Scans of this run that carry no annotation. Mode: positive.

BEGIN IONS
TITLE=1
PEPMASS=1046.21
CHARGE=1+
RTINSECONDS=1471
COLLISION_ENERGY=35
312.38 64
606.48 78
702.18 114
707.72 282
837.33 124
870.35 69
908.57 187
949.76 74
1024.72 999
1028.01 186
1031.94 518
END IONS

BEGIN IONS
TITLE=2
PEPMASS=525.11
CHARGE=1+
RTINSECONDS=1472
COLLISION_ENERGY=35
347.13 674
348.17 956
349.13 999
END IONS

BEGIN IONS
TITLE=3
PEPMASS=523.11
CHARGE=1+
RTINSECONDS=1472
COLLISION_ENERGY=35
347.10 999
END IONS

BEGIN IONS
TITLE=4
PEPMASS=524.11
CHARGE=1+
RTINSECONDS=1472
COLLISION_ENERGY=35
347.13 999
348.13 761
END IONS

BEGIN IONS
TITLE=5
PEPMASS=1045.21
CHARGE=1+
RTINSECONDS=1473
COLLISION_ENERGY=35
843.01 329
847.94 584
861.24 495
873.51 999
913.09 400
935.25 622
983.42 702
END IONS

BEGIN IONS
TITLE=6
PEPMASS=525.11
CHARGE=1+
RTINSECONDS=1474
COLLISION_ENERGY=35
347.06 444
348.11 467
349.10 999
END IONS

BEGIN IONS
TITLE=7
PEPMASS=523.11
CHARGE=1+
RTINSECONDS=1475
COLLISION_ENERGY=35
347.08 999
END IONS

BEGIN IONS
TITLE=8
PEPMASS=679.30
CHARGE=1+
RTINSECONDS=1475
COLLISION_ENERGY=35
299.20 18
315.36 32
337.16 23
357.12 42
371.24 46
373.19 18
401.20 40
464.20 184
482.15 24
490.24 153
508.04 96
514.09 32
522.14 999
526.16 36
587.23 28
603.02 42
611.16 87
619.16 42
629.07 143
643.14 562
647.16 972
661.07 113
END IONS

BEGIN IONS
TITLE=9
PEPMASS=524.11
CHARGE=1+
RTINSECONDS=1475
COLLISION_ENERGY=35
347.10 594
348.08 999
END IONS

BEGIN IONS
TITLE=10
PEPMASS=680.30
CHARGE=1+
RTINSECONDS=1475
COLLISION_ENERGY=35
315.10 27
401.18 19
402.27 22
464.27 66
465.23 117
490.16 51
491.21 136
508.33 30
509.17 50
515.14 22
522.32 250
523.23 732
527.22 25
588.34 36
604.25 39
612.26 89
620.06 30
630.18 153
644.17 544
648.15 999
662.12 109
663.25 30
END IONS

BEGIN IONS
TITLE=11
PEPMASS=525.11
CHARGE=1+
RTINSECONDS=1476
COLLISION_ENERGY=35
347.08 484
348.13 455
349.13 999
END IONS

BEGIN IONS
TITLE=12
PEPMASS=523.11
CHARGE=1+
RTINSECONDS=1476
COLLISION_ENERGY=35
347.07 999
END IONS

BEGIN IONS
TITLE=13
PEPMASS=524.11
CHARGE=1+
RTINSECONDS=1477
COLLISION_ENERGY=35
347.11 999
348.12 943
END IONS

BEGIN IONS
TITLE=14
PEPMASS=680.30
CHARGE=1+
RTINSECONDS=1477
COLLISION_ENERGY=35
372.25 37
374.15 28
401.22 31
464.16 37
465.27 192
489.98 59
491.15 133
507.98 36
509.08 88
515.03 36
522.08 206
523.13 889
527.06 49
588.20 28
604.40 32
612.30 72
620.06 50
630.13 153
644.13 649
647.49 149
648.19 999
662.10 151
END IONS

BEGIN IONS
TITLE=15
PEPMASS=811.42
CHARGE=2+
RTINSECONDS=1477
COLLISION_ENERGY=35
665.75 39
666.49 178
680.17 692
681.00 162
722.74 142
723.48 33
727.56 41
728.35 49
736.70 999
737.43 446
788.50 310
793.62 87
794.37 55
994.33 29
995.45 35
1065.50 55
1066.47 77
1164.75 126
1165.59 200
1166.54 70
1222.60 124
1223.53 37
END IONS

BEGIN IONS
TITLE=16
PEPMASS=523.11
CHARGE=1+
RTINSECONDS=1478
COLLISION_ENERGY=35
347.18 999
END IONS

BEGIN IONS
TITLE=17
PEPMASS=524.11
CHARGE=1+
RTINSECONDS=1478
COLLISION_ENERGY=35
347.07 405
348.07 999
END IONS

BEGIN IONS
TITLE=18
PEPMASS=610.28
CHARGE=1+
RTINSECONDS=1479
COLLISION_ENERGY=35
195.16 184
196.13 60
236.31 80
237.39 34
337.32 31
365.21 77
366.28 129
368.34 88
369.34 101
381.26 24
397.23 636
398.24 956
434.15 24
435.24 45
436.25 105
437.22 115
448.22 620
449.20 999
577.27 56
578.25 404
592.25 33
593.18 36
END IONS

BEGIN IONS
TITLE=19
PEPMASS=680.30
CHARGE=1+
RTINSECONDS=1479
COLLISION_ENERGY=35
315.25 27
358.10 19
372.21 24
402.19 46
464.18 50
465.24 173
490.24 53
491.17 139
508.13 52
509.12 39
515.09 23
522.08 222
523.19 873
599.31 20
604.24 51
612.10 128
619.99 53
630.13 160
644.06 542
647.52 96
648.26 999
662.03 112
END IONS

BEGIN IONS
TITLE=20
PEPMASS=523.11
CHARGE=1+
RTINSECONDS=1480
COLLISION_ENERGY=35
347.12 999
END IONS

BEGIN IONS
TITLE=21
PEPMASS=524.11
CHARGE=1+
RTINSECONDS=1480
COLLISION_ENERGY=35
347.16 518
348.13 999
END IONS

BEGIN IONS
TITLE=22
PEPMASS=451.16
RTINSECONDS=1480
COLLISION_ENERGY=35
133.13 538
158.03 77
173.30 84
191.20 278
208.96 999
229.04 179
274.13 91
329.54 71
360.70 70
362.29 127
363.15 111
370.34 83
384.57 71
386.86 137
391.01 160
394.42 164
396.27 130
405.23 85
407.36 100
428.64 137
430.06 72
432.91 187
END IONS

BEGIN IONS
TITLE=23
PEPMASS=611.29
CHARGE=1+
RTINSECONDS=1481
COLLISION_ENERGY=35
195.25 120
196.11 64
197.05 47
236.29 60
365.22 51
366.23 88
367.18 79
369.15 112
370.18 82
397.27 398
398.24 494
399.23 726
436.29 46
437.09 89
438.23 106
448.15 163
449.15 622
450.27 999
578.59 71
579.29 417
593.27 67
594.43 70
END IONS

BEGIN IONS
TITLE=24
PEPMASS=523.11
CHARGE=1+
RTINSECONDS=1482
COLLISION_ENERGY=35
347.08 999
END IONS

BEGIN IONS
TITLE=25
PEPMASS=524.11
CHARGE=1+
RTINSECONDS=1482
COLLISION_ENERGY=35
347.08 581
348.07 999
END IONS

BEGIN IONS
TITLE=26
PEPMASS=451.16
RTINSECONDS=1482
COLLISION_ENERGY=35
133.30 674
137.24 180
191.13 830
193.13 174
195.27 213
208.93 999
229.30 222
366.25 704
371.40 199
377.39 330
385.96 461
390.18 178
392.31 456
398.53 370
403.26 219
405.41 370
407.65 371
423.53 196
431.81 606
433.02 350
435.54 194
441.63 964
END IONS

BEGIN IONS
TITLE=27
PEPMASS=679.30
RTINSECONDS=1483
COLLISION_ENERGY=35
255.22 24
299.12 18
315.19 19
337.18 28
369.25 18
371.16 41
373.09 32
400.75 20
401.37 41
464.21 201
490.16 158
508.12 36
514.17 30
522.15 830
526.10 21
603.17 37
611.22 104
619.32 34
629.16 134
643.06 386
647.25 999
661.15 103
END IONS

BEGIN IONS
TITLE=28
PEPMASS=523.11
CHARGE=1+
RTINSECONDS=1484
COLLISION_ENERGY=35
347.04 999
END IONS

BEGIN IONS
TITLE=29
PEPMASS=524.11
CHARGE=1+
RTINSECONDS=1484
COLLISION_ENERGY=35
347.12 438
348.10 999
END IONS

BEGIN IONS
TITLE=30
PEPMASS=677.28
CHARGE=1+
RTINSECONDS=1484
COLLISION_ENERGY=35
337.39 125
341.13 114
356.55 130
430.43 134
465.12 115
490.23 231
492.46 187
508.08 114
520.38 438
522.27 999
530.20 143
549.06 224
610.83 161
613.34 147
618.98 241
627.35 332
630.96 131
645.07 335
653.12 148
659.23 707
659.88 821
668.01 295
END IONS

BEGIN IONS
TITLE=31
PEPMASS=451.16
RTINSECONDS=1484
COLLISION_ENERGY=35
133.32 528
136.26 345
191.26 723
193.26 219
208.57 267
209.21 739
229.33 393
289.25 345
361.30 295
363.03 486
370.32 271
385.06 273
407.39 400
419.43 396
423.37 390
425.14 285
431.56 582
433.18 999
435.03 372
438.48 413
440.13 793
442.30 283
END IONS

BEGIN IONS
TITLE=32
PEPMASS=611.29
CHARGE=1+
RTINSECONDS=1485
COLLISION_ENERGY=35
195.10 158
196.16 115
236.16 77
365.22 59
366.14 85
367.25 177
368.36 58
369.24 124
370.28 154
397.21 356
398.25 893
399.29 815
435.31 47
436.34 63
437.20 99
438.22 141
448.25 238
449.26 873
450.21 999
579.22 473
593.15 64
594.21 47
END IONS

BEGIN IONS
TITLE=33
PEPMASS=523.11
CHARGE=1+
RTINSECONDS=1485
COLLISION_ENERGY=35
347.11 999
END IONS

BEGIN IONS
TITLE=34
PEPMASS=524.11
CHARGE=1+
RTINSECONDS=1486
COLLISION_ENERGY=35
347.08 789
348.08 999
END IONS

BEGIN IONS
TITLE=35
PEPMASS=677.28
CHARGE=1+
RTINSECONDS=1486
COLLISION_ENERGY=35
262.16 102
325.33 118
335.08 69
356.98 81
446.37 66
464.22 70
489.96 205
501.28 73
512.18 71
520.15 106
522.27 779
530.12 123
559.04 75
572.84 85
623.62 451
645.08 703
656.25 282
659.05 999
659.87 261
661.21 103
667.04 396
676.95 68
END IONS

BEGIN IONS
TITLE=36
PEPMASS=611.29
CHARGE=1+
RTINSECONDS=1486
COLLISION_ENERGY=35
195.15 152
196.15 90
236.17 70
237.24 49
366.17 76
367.14 107
368.27 48
369.19 84
370.25 66
397.15 323
398.25 767
399.30 745
436.24 95
437.27 120
438.13 119
448.30 238
449.24 613
450.18 999
566.18 38
579.15 480
593.16 66
594.25 67
END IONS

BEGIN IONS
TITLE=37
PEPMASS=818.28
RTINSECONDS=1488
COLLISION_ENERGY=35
308.18 72
316.44 60
472.08 64
497.80 78
541.87 55
642.26 66
665.77 227
679.93 803
687.75 66
713.50 87
736.27 769
736.94 96
744.20 127
763.90 105
770.11 60
777.79 440
778.52 147
786.33 999
787.01 294
789.57 75
800.72 101
801.57 143
END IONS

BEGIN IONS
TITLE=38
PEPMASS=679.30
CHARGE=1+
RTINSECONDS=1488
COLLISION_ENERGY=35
299.18 14
315.15 29
337.17 24
401.20 52
433.06 12
464.18 166
490.08 160
508.02 94
514.05 18
522.11 334
526.15 11
587.18 25
603.11 47
611.17 55
619.18 32
629.19 138
643.06 94
647.15 999
661.16 35
END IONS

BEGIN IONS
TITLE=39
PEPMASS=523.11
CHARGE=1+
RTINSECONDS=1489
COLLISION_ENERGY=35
347.04 999
END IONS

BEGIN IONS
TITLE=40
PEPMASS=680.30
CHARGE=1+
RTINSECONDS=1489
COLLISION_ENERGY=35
315.28 11
316.18 17
337.20 16
401.11 20
402.18 22
464.11 43
465.23 122
490.24 41
491.18 98
495.04 12
507.95 22
509.15 50
522.08 55
523.13 235
588.29 29
604.28 37
612.20 53
620.19 21
630.16 110
644.12 76
648.16 999
662.17 32
END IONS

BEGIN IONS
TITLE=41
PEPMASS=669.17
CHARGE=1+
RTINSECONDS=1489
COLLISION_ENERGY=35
328.18 21
331.10 19
345.30 16
346.13 29
361.11 999
537.08 508
END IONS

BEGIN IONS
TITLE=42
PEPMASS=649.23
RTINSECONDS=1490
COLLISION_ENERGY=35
189.48 276
249.01 774
261.10 948
272.33 247
315.22 272
392.27 498
423.81 359
437.17 249
473.15 477
491.19 244
501.35 330
533.26 464
548.47 705
585.48 624
589.52 643
605.43 290
608.48 969
616.12 839
616.99 999
620.97 333
631.27 719
635.58 770
END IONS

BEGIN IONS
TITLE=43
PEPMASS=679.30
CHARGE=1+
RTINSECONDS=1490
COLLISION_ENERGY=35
299.18 11
315.15 25
337.22 17
357.12 18
401.17 49
464.26 166
482.25 14
490.07 147
507.46 12
508.14 61
514.21 10
522.17 323
526.13 11
587.30 24
603.23 52
611.19 62
619.11 22
629.14 144
643.09 58
647.16 999
661.10 27
END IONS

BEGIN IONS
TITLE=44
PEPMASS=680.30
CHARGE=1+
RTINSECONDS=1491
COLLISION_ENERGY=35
315.14 17
401.23 21
402.18 23
464.12 48
465.24 142
490.15 49
491.17 109
508.18 45
509.00 60
515.23 15
522.37 83
523.17 252
588.19 11
604.24 35
612.20 53
620.30 25
630.18 133
644.19 77
648.07 999
662.16 33
END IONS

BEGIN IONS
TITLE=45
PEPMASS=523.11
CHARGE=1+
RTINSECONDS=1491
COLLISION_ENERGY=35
347.11 999
END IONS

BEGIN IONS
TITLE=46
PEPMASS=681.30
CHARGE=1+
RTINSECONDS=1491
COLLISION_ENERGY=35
401.11 18
402.23 33
403.22 21
464.05 29
465.20 57
466.14 109
491.18 47
492.18 93
508.95 29
510.08 61
522.23 37
523.15 80
524.11 220
589.12 25
605.20 37
613.23 70
621.10 18
631.10 127
645.11 83
647.21 38
649.10 999
663.20 32
END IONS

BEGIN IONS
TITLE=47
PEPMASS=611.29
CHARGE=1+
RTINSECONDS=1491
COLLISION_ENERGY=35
195.11 104
196.11 77
236.17 56
237.19 59
365.16 66
366.09 83
367.20 110
369.18 89
370.15 68
397.22 302
398.23 547
399.27 887
435.37 56
437.17 88
438.10 115
448.22 180
449.21 646
450.24 999
458.15 48
578.77 113
579.45 338
593.26 65
END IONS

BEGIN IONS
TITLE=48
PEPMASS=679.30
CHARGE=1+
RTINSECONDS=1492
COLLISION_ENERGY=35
315.23 27
337.24 17
371.25 12
401.27 47
433.18 13
464.17 175
490.20 152
507.97 80
514.13 13
522.20 305
587.23 19
603.25 47
611.17 69
619.23 22
629.13 142
643.14 89
647.17 999
661.12 29
END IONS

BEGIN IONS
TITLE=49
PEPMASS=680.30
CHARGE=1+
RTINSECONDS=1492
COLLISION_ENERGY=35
315.26 11
338.15 13
401.19 19
402.14 32
464.11 54
465.20 122
490.17 29
491.19 88
508.02 30
509.10 58
515.05 11
522.10 79
523.09 293
588.25 23
604.12 46
612.09 50
620.06 18
629.39 22
630.13 154
644.23 55
648.14 999
661.91 23
END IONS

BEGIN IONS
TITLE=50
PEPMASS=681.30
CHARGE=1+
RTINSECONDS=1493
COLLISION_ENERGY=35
402.05 21
403.19 22
464.40 57
465.24 73
466.27 118
490.12 31
491.21 82
492.12 116
509.06 35
510.00 59
522.17 28
523.22 109
524.15 210
605.27 53
613.25 70
621.29 21
631.23 150
645.30 90
647.18 32
648.48 147
649.15 999
663.11 38
END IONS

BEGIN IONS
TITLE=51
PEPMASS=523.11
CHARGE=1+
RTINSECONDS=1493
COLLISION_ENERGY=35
347.07 999
END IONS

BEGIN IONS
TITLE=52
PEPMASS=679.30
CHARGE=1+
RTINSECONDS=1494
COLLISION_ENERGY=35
299.18 16
315.27 27
337.23 19
357.14 13
401.23 53
433.01 16
464.15 178
476.16 10
482.12 11
490.19 153
507.97 79
514.08 16
522.14 333
587.15 17
603.17 41
611.32 60
619.17 27
629.14 134
643.11 51
647.17 999
661.19 31
END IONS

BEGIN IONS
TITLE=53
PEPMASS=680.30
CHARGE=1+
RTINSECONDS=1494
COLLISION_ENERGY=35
315.17 17
316.28 11
337.10 10
401.22 28
402.27 22
434.09 12
464.20 53
465.20 132
490.25 46
491.14 111
508.08 22
509.01 65
522.24 92
523.16 219
588.13 18
604.27 44
612.11 60
620.17 24
630.10 128
644.17 64
648.07 999
662.12 32
END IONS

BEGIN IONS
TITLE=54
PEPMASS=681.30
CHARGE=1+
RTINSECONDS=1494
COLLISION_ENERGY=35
402.19 22
403.17 19
464.21 32
465.24 62
466.32 113
490.19 24
491.21 57
492.14 92
509.04 27
510.05 54
522.50 19
523.32 118
524.18 184
605.32 42
613.29 58
621.27 20
630.61 25
631.26 106
645.14 77
647.32 29
649.15 999
663.15 31
END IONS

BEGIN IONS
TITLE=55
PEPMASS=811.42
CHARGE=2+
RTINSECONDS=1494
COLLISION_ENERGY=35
666.44 166
680.23 501
680.93 192
722.97 189
727.60 37
728.35 48
736.74 999
737.45 270
788.34 184
789.05 49
793.31 31
793.94 94
801.94 30
995.52 46
1065.43 47
1066.46 76
1164.50 112
1165.48 220
1166.51 52
1221.67 51
1222.53 90
1223.53 45
END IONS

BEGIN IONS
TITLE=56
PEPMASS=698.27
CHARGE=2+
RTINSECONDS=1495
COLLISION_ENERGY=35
464.27 21
472.15 40
489.95 21
508.11 27
514.10 16
522.09 99
560.06 21
625.16 96
628.97 15
643.00 64
647.16 267
648.18 74
657.18 60
658.18 32
666.38 57
679.11 999
680.20 298
682.41 450
685.19 123
686.29 29
717.12 416
718.15 158
END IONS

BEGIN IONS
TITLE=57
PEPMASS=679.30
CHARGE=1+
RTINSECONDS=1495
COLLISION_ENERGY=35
299.28 11
315.25 23
337.27 23
357.19 20
371.09 12
383.03 10
401.13 50
464.18 159
482.15 12
490.19 149
508.03 89
522.09 309
587.13 26
603.11 40
611.14 69
619.09 22
629.19 127
643.21 57
647.23 999
661.14 33
END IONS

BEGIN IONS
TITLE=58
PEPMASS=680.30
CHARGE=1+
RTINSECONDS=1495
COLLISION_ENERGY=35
315.27 16
337.16 12
401.20 21
402.18 25
464.30 51
465.22 139
490.20 54
491.18 114
507.95 22
509.07 64
522.18 75
523.14 273
588.28 15
604.20 50
612.29 45
620.16 29
629.48 14
630.15 126
644.09 76
647.48 104
648.17 999
662.24 38
END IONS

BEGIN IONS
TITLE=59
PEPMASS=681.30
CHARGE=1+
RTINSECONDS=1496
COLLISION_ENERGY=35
316.19 10
402.14 23
403.15 19
464.10 37
465.27 57
466.29 90
490.34 24
491.28 56
492.22 80
509.10 26
510.09 55
522.24 30
523.21 103
524.14 203
605.20 40
613.22 47
621.17 22
631.17 159
645.16 79
647.28 19
649.14 999
663.15 32
END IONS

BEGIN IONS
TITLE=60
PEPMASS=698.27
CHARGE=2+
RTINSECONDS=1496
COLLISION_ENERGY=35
464.25 33
472.07 24
490.13 31
508.01 27
522.09 71
528.11 18
560.14 26
603.13 13
611.15 16
618.98 12
625.20 82
629.05 27
643.16 34
647.13 250
657.21 46
661.32 16
666.28 50
679.14 999
680.15 16
682.24 395
685.12 93
717.10 415
END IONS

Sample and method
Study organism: Spinacia oleracea
Mass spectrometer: LTQ-FT (Thermo Fisher Scientific)
This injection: cultivar: Kanaji; organism: Spinacia oleracea; tissue: leaf
Project: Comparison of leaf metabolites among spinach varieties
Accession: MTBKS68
